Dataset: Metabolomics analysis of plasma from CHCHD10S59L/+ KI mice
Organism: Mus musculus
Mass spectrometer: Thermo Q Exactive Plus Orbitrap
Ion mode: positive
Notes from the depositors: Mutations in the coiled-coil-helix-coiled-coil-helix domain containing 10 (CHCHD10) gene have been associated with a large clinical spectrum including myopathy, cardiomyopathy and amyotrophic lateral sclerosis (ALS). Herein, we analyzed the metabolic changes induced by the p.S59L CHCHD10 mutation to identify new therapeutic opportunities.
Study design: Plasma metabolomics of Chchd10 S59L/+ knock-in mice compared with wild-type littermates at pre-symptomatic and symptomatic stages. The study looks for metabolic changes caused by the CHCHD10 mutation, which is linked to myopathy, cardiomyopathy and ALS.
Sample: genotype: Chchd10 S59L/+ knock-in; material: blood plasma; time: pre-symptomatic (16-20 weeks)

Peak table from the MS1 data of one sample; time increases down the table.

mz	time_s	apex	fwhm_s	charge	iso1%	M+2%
171.006	930	4.4e5	21	-	-	-
350.020	930	4.6e5	8	-	-	-
349.057	930	8.4e5	15	1	16	-
129.980	930	4.2e5	18	-	-	-
212.105	931	3.4e5	4	-	-	-
112.979	931	1.5e6	2	-	-	-
175.032	931	4.2e5	5	-	-	-
247.093	931	1.6e6	28	-	-	-
88.040	931	6.4e5	6	-	-	-
106.087	933	1.7e6	9	-	-	-
144.066	933	1.4e6	12	-	-	-
114.055	933	7.9e5	20	-	-	-
429.023	933	4.1e5	20	-	-	-
99.532	933	4.1e5	19	-	-	-
162.113	934	1.3e6	1	-	-	-
156.077	934	1.3e6	1	-	-	-
175.119	934	8.8e5	1	-	-	-
147.077	934	7.3e5	1	-	-	-
114.067	934	6.8e5	1	-	-	-
130.050	934	6.1e5	1	-	-	-
112.979	934	1.5e6	5	-	-	-
61.041	934	7.0e5	4	-	-	-
134.045	934	5.4e5	32	-	-	-
159.077	935	6.3e5	10	-	-	-
292.967	935	5.3e5	8	-	-	-
74.097	935	5.8e5	17	-	-	-
166.087	935	5.6e5	140	-	-	-
129.066	936	3.5e5	12	-	-	-
88.040	937	5.3e5	2	-	-	-
60.045	937	5.2e5	3	-	-	-
225.124	938	6.3e5	6	-	-	-
70.066	938	4.0e5	4	-	-	-
302.726	938	7.3e5	4	2	48	-
88.076	939	1.5e6	11	-	-	-
114.092	939	6.7e5	116	-	-	-
88.040	939	6.1e5	6	-	-	-
74.097	939	6.0e5	4	-	-	-
293.231	939	5.1e5	7	-	-	-
111.040	939	3.6e5	2	-	-	-
102.034	939	3.5e5	1	-	-	-
